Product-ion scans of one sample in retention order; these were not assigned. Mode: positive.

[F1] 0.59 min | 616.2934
[
1) 183.1476:2441
2) 211.1404:1606
3) 244.0945:856
4) 256.0872:814
5) 268.1650:1511
6) 289.9406:1606
7) 331.9518:2135
8) 351.9634:1015
9) 393.9695:2537
10) 406.1503:877
11) 413.9729:2273
12) 415.9700:2040
13) 455.9854:1976
14) 475.9882:2062
15) 477.9849:3489
16) 540.0088:10000
17) 558.0163:3372
18) 616.2908:4609
]

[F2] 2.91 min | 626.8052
[
1) 174.1339:626
2) 241.0809:684
3) 367.2459:626
4) 368.1493:512
5) 384.2717:3630
6) 385.2690:834
7) 456.9975:538
8) 477.0056:613
9) 478.9898:507
10) 483.1875:498
11) 495.2988:600
12) 512.3323:516
13) 541.0162:834
14) 542.0098:1046
15) 560.0192:613
16) 623.0348:3308
17) 624.0345:10000
18) 625.0341:1342
]

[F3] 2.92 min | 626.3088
[
1) 367.2494:342
2) 369.1399:404
3) 384.2716:908
4) 478.9948:498
5) 512.3304:380
6) 540.0106:323
7) 541.0071:1038
8) 542.0104:366
9) 559.0180:601
10) 622.0322:515
11) 623.0320:10000
12) 624.0342:2996
]

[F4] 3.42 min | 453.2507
[
1) 72.0826:1022
2) 101.0720:2306
3) 118.0856:1647
4) 128.1097:840
5) 171.0757:942
6) 173.1274:10000
7) 174.1342:1016
8) 182.1275:1176
9) 183.1127:1567
10) 189.1220:2260
11) 200.1380:3066
12) 201.1236:4338
13) 211.1066:1584
14) 228.1341:2595
15) 311.1665:1908
16) 312.1550:1606
17) 329.1804:6216
18) 428.2507:1272
]

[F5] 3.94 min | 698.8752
[
1) 284.1236:1431
2) 397.2037:302
3) 414.2364:726
4) 697.3616:10000
]

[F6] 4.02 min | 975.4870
[
1) 155.0797:2434
2) 246.1433:2086
3) 256.1266:1063
4) 284.1251:8789
5) 285.1282:1356
6) 369.2142:2678
7) 397.2070:6235
8) 398.2140:1520
9) 468.2798:1520
10) 496.2718:4709
11) 625.3204:3264
12) 626.3267:1411
13) 642.3446:10000
14) 643.3477:4519
15) 687.8344:1493
16) 866.9419:1915
17) 965.9879:1227
18) 966.4775:1118
]

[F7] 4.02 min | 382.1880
[
1) 349.1825:1986
2) 382.1872:10000
]

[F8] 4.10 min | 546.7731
[
1) 70.0658:472
2) 129.1010:1589
3) 144.0784:592
4) 146.0601:1199
5) 159.0919:1903
6) 183.1481:1464
7) 188.0696:10000
8) 189.0760:1868
9) 205.0967:2896
10) 206.0998:449
11) 211.1428:923
12) 217.0823:485
13) 318.1795:659
14) 345.1760:436
15) 415.2340:661
16) 428.2189:583
17) 462.2352:648
18) 529.2605:849
]

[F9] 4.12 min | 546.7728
[
1) 70.0660:578
2) 84.0815:637
3) 104.0513:555
4) 129.1014:2050
5) 146.0590:2076
6) 159.0907:2097
7) 183.1479:1736
8) 188.0692:10000
9) 189.0770:1648
10) 205.0958:2629
11) 211.1424:753
12) 240.1337:557
13) 318.1817:752
14) 384.1889:550
15) 415.2350:602
16) 428.2127:480
17) 446.2230:571
18) 529.2620:833
]

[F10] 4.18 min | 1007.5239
[
1) 189.1212:3020
2) 201.1221:3904
3) 229.1183:8701
4) 243.1323:4082
5) 324.1540:3149
6) 342.2025:4939
7) 415.2332:4592
8) 437.2390:3062
9) 471.2474:6787
10) 478.2485:4795
11) 540.2680:3633
12) 558.2767:10000
13) 559.2811:4082
14) 705.3795:3550
15) 768.8964:2979
16) 989.9460:4871
17) 990.4470:6177
18) 990.9459:5698
]

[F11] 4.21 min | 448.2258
[
1) 89.0602:490
2) 277.0952:556
3) 375.1869:429
4) 445.2175:1710
5) 445.7248:1715
6) 448.2271:10000
]

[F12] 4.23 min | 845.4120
[
1) 70.0651:675
2) 183.1480:10000
3) 184.1516:1412
4) 188.0700:1484
5) 205.0964:1733
6) 211.1435:6997
7) 268.1645:1197
8) 318.1800:1903
9) 415.2333:6719
10) 416.2361:1985
11) 484.2353:767
12) 546.2713:685
13) 729.3699:678
14) 729.8718:698
15) 743.3633:1099
16) 743.8694:1024
17) 814.3613:682
18) 845.4114:9902
]

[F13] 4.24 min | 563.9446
[
1) 70.0658:1697
2) 104.0523:954
3) 129.1039:907
4) 144.0782:556
5) 146.0586:2915
6) 147.0644:492
7) 159.0912:2130
8) 175.1084:492
9) 183.1478:7041
10) 184.1414:679
11) 188.0685:10000
12) 189.0749:1094
13) 205.0958:3657
14) 211.1460:1100
15) 268.1710:708
16) 318.1818:1013
17) 331.1242:497
18) 337.1770:480
]

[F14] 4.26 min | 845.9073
[
1) 70.0656:981
2) 159.0916:759
3) 183.1480:10000
4) 184.1510:1211
5) 188.0696:1332
6) 205.0966:1890
7) 211.1430:5801
8) 212.1464:1315
9) 268.1642:972
10) 318.1817:1635
11) 415.2343:7256
12) 416.2369:1785
13) 546.2716:728
14) 678.3142:789
15) 730.3679:892
16) 743.8576:1144
17) 744.3639:726
18) 845.9077:8550
]

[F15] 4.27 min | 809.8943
[
1) 70.0665:982
2) 129.1017:1053
3) 183.1483:10000
4) 184.1495:1340
5) 188.0693:1312
6) 205.0966:1897
7) 211.1431:5210
8) 212.1446:1108
9) 268.1661:2217
10) 318.1805:1671
11) 355.1922:999
12) 415.2344:5581
13) 416.2355:1263
14) 484.2445:1787
15) 599.2667:855
16) 707.8452:1285
17) 708.3461:861
18) 809.8964:9922
]

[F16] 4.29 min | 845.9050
[
1) 70.0660:880
2) 183.1484:10000
3) 184.1511:1123
4) 188.0699:1268
5) 205.0964:1643
6) 211.1428:5737
7) 212.1463:887
8) 268.1644:1497
9) 318.1808:1617
10) 355.1971:774
11) 415.2339:6006
12) 416.2362:1334
13) 484.2400:869
14) 546.2748:624
15) 599.2679:978
16) 743.8575:1102
17) 744.3600:747
18) 845.9053:9863
]

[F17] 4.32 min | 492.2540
[
1) 375.1994:463
2) 393.2100:657
3) 489.2421:732
4) 489.7488:663
5) 492.2541:10000
]

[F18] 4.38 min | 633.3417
[
1) 133.0838:628
2) 188.0688:933
3) 437.2296:415
4) 481.2622:407
5) 630.3261:2183
6) 630.8380:1969
7) 631.3250:632
8) 633.3394:10000
]

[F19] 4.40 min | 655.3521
[
1) 89.0589:254
2) 133.0846:614
3) 331.1729:288
4) 437.2381:386
5) 481.2544:355
6) 525.2969:219
7) 652.3435:2510
8) 652.8431:1677
9) 653.3429:565
10) 653.8489:228
11) 655.3525:10000
]

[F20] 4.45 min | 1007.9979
[
1) 183.1484:2009
2) 205.0993:656
3) 211.1425:2369
4) 212.1023:1501
5) 318.1798:665
6) 325.1868:1761
7) 415.2343:4175
8) 416.2350:1646
9) 422.2368:620
10) 507.3285:536
11) 535.3234:880
12) 546.2696:534
13) 845.9113:591
14) 905.9472:474
15) 906.4536:573
16) 951.4456:516
17) 951.9670:464
18) 1007.9947:10000
]

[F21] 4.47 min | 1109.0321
[
1) 183.1472:1078
2) 184.1058:1140
3) 205.0971:1044
4) 211.1412:1589
5) 212.1019:4265
6) 316.1497:1486
7) 413.2055:836
8) 415.2325:10000
9) 416.2436:1859
10) 422.2507:1251
11) 527.2541:1099
12) 845.4190:829
13) 845.9191:912
14) 950.9640:1285
15) 951.4578:4111
16) 951.9594:3567
17) 952.4504:1444
18) 1109.0303:6035
]

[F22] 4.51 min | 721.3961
[
1) 89.0595:587
2) 133.0844:555
3) 177.1088:226
4) 215.1390:220
5) 261.1302:354
6) 305.1552:503
7) 393.2104:343
8) 481.2547:356
9) 525.2929:419
10) 569.3268:272
11) 622.0278:242
12) 718.3818:2089
13) 718.8865:1377
14) 719.3889:930
15) 721.3889:10000
]

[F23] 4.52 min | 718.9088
[
1) 89.0601:3794
2) 133.0838:10000
3) 137.0560:3123
4) 177.1121:8517
5) 481.2672:6879
]

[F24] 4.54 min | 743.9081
[
1) 133.0851:1020
2) 261.1285:531
3) 393.2073:409
4) 437.2276:473
5) 481.2619:648
6) 525.2899:468
7) 740.3940:1828
8) 740.8976:2003
9) 741.3529:499
10) 741.4047:1482
11) 743.9060:10000
]

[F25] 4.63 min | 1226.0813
[
1) 183.1469:1311
2) 211.1427:2598
3) 212.1006:1002
4) 235.1056:1667
5) 415.2319:10000
6) 416.2360:2190
7) 419.1588:1240
8) 422.2374:1044
9) 437.1677:4763
10) 438.1725:1324
11) 522.2540:2041
12) 532.2368:1091
13) 550.2504:3311
14) 551.2568:900
15) 950.9628:2279
16) 951.4667:2000
17) 951.9644:1520
18) 1226.0839:6914
]

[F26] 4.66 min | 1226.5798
[
1) 183.1480:1459
2) 207.1093:1952
3) 211.1423:3411
4) 212.1014:1781
5) 235.1087:2876
6) 318.1786:1256
7) 415.2337:10000
8) 416.2333:3350
9) 419.1592:1666
10) 437.1694:6880
11) 438.1670:2166
12) 522.2566:2600
13) 532.2401:1859
14) 550.2521:4783
15) 951.4545:3589
16) 951.9583:4709
17) 952.4536:1646
18) 1226.5734:7803
]

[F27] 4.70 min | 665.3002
[
1) 70.0658:823
2) 141.1024:1166
3) 159.0887:1466
4) 167.0811:1237
5) 169.0961:880
6) 183.1480:2089
7) 185.0915:751
8) 188.0700:3999
9) 205.0961:1459
10) 207.1098:1345
11) 212.1045:2153
12) 212.1463:787
13) 256.1271:1008
14) 534.2103:1466
15) 605.2582:1938
16) 622.0306:10000
17) 623.0266:1323
18) 647.6195:844
]

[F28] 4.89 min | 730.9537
[
1) 169.1324:10000
2) 183.1463:929
3) 197.1278:6182
4) 211.1421:1100
5) 231.1693:2064
6) 310.2151:1069
7) 367.2322:789
8) 441.3026:1118
9) 496.8066:862
10) 510.8028:2240
11) 559.3262:2032
12) 559.8302:1472
13) 615.8691:2534
14) 616.3736:1984
15) 616.8734:1090
16) 672.4232:1613
17) 672.9183:953
18) 730.9555:3108
]

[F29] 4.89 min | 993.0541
[
1) 197.1269:1842
2) 226.1180:2644
3) 296.1954:3862
4) 340.1624:3982
5) 395.2664:2098
6) 453.2472:5000
7) 540.2762:2006
8) 583.3224:2181
9) 635.3512:2356
10) 638.3494:3982
11) 653.3604:10000
12) 654.3688:3374
13) 761.7457:7256
14) 762.0815:7529
15) 762.4119:4753
16) 762.7507:2532
17) 834.4752:1919
18) 933.5392:2001
]

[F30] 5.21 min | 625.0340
[
1) 477.9896:388
2) 540.0062:1022
3) 558.0170:374
4) 622.0292:10000
5) 623.0323:1813
]

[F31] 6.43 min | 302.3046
[
1) 88.0746:591
2) 106.0861:699
3) 258.2779:408
4) 284.2952:1127
5) 302.3059:10000
]

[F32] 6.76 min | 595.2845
[
1) 176.9886:1049
2) 195.0004:542
3) 203.0515:450
4) 265.0090:2800
5) 283.0178:5156
6) 284.0175:561
7) 313.2738:5288
8) 314.2765:1432
9) 337.2747:861
10) 353.2693:491
11) 357.0531:587
12) 415.2217:4167
13) 416.2259:1141
14) 433.2340:1636
15) 434.2390:616
16) 577.2712:367
17) 578.2811:466
18) 595.2864:10000
]

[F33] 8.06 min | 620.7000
[
1) 287.9478:324
2) 289.9406:475
3) 291.9359:330
4) 331.9508:734
5) 333.9506:346
6) 351.9596:525
7) 393.9701:1859
8) 395.9647:332
9) 413.9770:1246
10) 415.9721:1270
11) 455.9876:1628
12) 457.9832:492
13) 475.9930:1791
14) 477.9890:3762
15) 478.9893:418
16) 540.0059:10000
17) 541.0090:1009
18) 558.0163:3311
]

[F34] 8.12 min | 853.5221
[
1) 89.0614:600
2) 133.0846:1666
3) 177.1143:518
4) 283.1806:354
5) 309.2771:3796
6) 310.2818:1196
7) 481.2611:304
8) 787.4842:557
9) 831.5098:389
10) 850.5067:518
11) 851.0128:771
12) 853.5135:10000
]

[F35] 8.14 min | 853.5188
[
1) 89.0587:288
2) 133.0849:1171
3) 177.1099:393
4) 283.0201:389
5) 309.2782:5015
6) 310.2771:1484
7) 331.1760:292
8) 481.2666:299
9) 575.4879:303
10) 770.5009:299
11) 850.5024:793
12) 851.0092:864
13) 851.5082:482
14) 853.5129:10000
]

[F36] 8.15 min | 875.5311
[
1) 89.0584:455
2) 133.0852:1427
3) 177.1102:1174
4) 309.2791:5552
5) 310.2797:1412
6) 419.2333:308
7) 689.6448:712
8) 809.4882:381
9) 809.9709:319
10) 872.5145:854
11) 873.0301:796
12) 873.5325:697
13) 874.0285:440
14) 875.5277:10000
]

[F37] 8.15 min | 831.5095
[
1) 89.0588:1033
2) 133.0838:1173
3) 177.1117:707
4) 184.0728:1236
5) 309.2776:8215
6) 310.2819:1563
7) 575.5018:649
8) 576.5103:505
9) 828.5035:716
10) 828.9909:1154
11) 829.4846:620
12) 831.4984:10000
]

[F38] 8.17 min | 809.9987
[
1) 89.0598:458
2) 133.0843:1555
3) 177.1112:370
4) 184.0716:727
5) 207.9993:715
6) 309.2789:4764
7) 310.2830:1636
8) 437.2386:416
9) 481.2602:530
10) 806.4623:370
11) 806.9775:1106
12) 807.4784:395
13) 807.9731:387
14) 808.4554:319
15) 809.9868:10000
]

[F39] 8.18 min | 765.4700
[
1) 89.0588:588
2) 133.0834:1129
3) 184.0748:2257
4) 264.2682:493
5) 265.2497:522
6) 309.2787:5273
7) 310.2812:1081
8) 507.4052:499
9) 579.5388:493
10) 762.4562:938
11) 762.9669:778
12) 765.4615:10000
]

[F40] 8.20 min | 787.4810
[
1) 124.9985:549
2) 133.0853:603
3) 184.0720:10000
4) 185.0746:651
5) 309.2763:3330
6) 310.2800:576
7) 603.5435:304
8) 605.5483:3081
9) 606.5540:981
10) 784.4616:419
11) 784.9703:531
12) 785.4705:419
13) 787.4769:5830
]

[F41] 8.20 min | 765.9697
[
1) 89.0606:489
2) 133.0835:840
3) 184.0691:1378
4) 309.2783:5854
5) 310.2807:1903
6) 579.5302:532
7) 762.9663:677
8) 763.4532:942
9) 764.4577:465
10) 765.9631:10000
]

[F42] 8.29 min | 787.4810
[
1) 184.0715:10000
2) 185.0731:504
3) 309.2783:665
4) 603.5281:520
5) 605.5529:3486
6) 606.5549:853
7) 787.4734:1749
]

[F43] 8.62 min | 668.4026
[
1) 309.2800:1716
2) 310.2769:257
3) 622.0339:468
4) 623.0375:244
5) 668.4031:10000
]

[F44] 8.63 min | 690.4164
[
1) 309.2823:1716
2) 551.4964:551
3) 690.4172:10000
]

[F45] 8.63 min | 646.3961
[
1) 184.0716:195
2) 309.2794:1469
3) 310.2823:321
4) 644.0143:195
5) 646.3908:10000
]

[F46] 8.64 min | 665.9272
[
1) 309.2775:10000
2) 310.2759:3755
3) 622.0258:6367
]

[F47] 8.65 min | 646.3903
[
1) 184.0712:161
2) 309.2781:1869
3) 310.2793:421
4) 643.3801:192
5) 643.8788:154
6) 644.0097:272
7) 646.3907:10000
]

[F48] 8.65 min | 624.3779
[
1) 477.9887:405
2) 540.0056:1098
3) 558.0154:426
4) 622.0291:10000
5) 624.3781:662
]

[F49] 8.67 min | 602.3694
[
1) 133.0857:143
2) 135.1150:116
3) 309.2780:2275
4) 310.2818:503
5) 599.3548:101
6) 602.3643:10000
]

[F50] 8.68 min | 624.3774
[
1) 477.9880:434
2) 540.0052:1032
3) 558.0160:367
4) 622.0287:10000
5) 624.3774:359
]

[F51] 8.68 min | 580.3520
[
1) 89.0593:84
2) 95.0860:118
3) 133.0846:112
4) 177.1118:98
5) 309.2776:1813
6) 310.2815:408
7) 577.3431:137
8) 577.8380:146
9) 580.3510:10000
]

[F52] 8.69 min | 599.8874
[
1) 133.0847:1053
2) 208.0964:699
3) 309.2767:10000
4) 310.2799:3567
5) 311.2930:762
6) 349.1873:1125
]

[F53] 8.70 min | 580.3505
[
1) 133.0856:96
2) 309.2766:1582
3) 310.2813:418
4) 577.3380:116
5) 577.8240:94
6) 580.3499:10000
]

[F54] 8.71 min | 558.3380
[
1) 89.0596:121
2) 109.0985:64
3) 129.0536:70
4) 260.1041:62
5) 265.2491:60
6) 266.2552:66
7) 309.2789:1544
8) 310.2855:428
9) 523.2792:73
10) 555.3314:157
11) 555.8281:73
12) 558.3383:10000
]

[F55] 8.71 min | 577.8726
[
1) 309.2783:10000
2) 310.2801:1790
]

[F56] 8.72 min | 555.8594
[
1) 89.0579:676
2) 95.0834:676
3) 133.0856:578
4) 135.1145:599
5) 265.2489:641
6) 309.2768:10000
7) 310.2825:3127
8) 311.2835:780
9) 435.2147:668
]

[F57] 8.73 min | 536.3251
[
1) 89.0607:145
2) 121.1001:93
3) 133.0834:108
4) 233.0721:85
5) 309.2780:2046
6) 310.2793:605
7) 311.2852:133
8) 533.3141:154
9) 533.8158:105
10) 536.3248:10000
]

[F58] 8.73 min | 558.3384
[
1) 309.2789:2715
2) 310.2814:407
3) 555.3331:248
4) 555.8333:129
5) 558.3380:10000
]

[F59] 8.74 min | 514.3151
[
1) 309.2779:4204
2) 310.2830:751
3) 511.2960:320
4) 514.3101:10000
]

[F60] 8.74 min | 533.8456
[
1) 89.0573:645
2) 309.2778:10000
3) 310.2842:1192
]

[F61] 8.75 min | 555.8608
[
1) 133.0853:698
2) 309.2799:10000
3) 310.2808:2245
]

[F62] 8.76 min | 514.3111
[
1) 89.0604:271
2) 309.2785:4395
3) 310.2825:908
4) 511.8065:238
5) 514.3112:10000
]

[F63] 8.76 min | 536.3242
[
1) 309.2794:5117
2) 310.2795:1772
3) 349.1852:347
4) 536.3225:10000
]

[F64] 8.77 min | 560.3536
[
1) 133.0853:161
2) 309.2762:1736
3) 310.2848:305
4) 558.3349:1368
5) 558.8368:797
6) 560.3538:10000
]

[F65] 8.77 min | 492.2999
[
1) 309.2772:7705
2) 489.7893:858
3) 492.2983:10000
]

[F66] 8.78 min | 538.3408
[
1) 133.0870:147
2) 151.1440:169
3) 166.0863:142
4) 309.2765:2158
5) 310.2830:468
6) 349.1880:134
7) 536.3203:923
8) 536.8306:453
9) 538.3391:10000
]

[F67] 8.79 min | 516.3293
[
1) 149.1322:196
2) 309.2787:2147
3) 310.2787:805
4) 514.3125:999
5) 514.8093:555
6) 516.3262:10000
]

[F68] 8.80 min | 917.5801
[
1) 309.2778:221
2) 310.2829:114
3) 917.5821:10000
]

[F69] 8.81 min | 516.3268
[
1) 309.2782:1832
2) 310.2780:441
3) 514.3112:573
4) 514.8037:283
5) 516.3255:10000
]

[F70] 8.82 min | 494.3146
[
1) 309.2789:3782
2) 310.2857:523
3) 492.3033:868
4) 492.8029:382
5) 494.3157:10000
]

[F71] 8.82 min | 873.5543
[
1) 184.0714:406
2) 309.2782:382
3) 310.2791:281
4) 689.6421:274
5) 873.5558:10000
]

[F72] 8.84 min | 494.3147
[
1) 309.2796:2211
2) 494.3141:10000
]

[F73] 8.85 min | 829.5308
[
1) 184.0712:674
2) 309.2782:558
3) 310.2804:225
4) 829.5298:10000
]

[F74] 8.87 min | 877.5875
[
1) 309.2802:190
2) 310.2830:126
3) 605.5414:53
4) 689.6396:99
5) 873.5554:131
6) 874.5573:183
7) 877.5869:10000
]

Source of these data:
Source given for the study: food metagenome
Instrument: maXis
Preparation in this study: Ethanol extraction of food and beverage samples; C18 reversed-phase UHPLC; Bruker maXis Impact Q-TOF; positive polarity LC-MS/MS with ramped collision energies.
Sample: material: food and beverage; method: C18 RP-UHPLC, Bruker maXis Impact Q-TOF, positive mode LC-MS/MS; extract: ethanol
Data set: Global Foodomics dataset 3500
MassIVE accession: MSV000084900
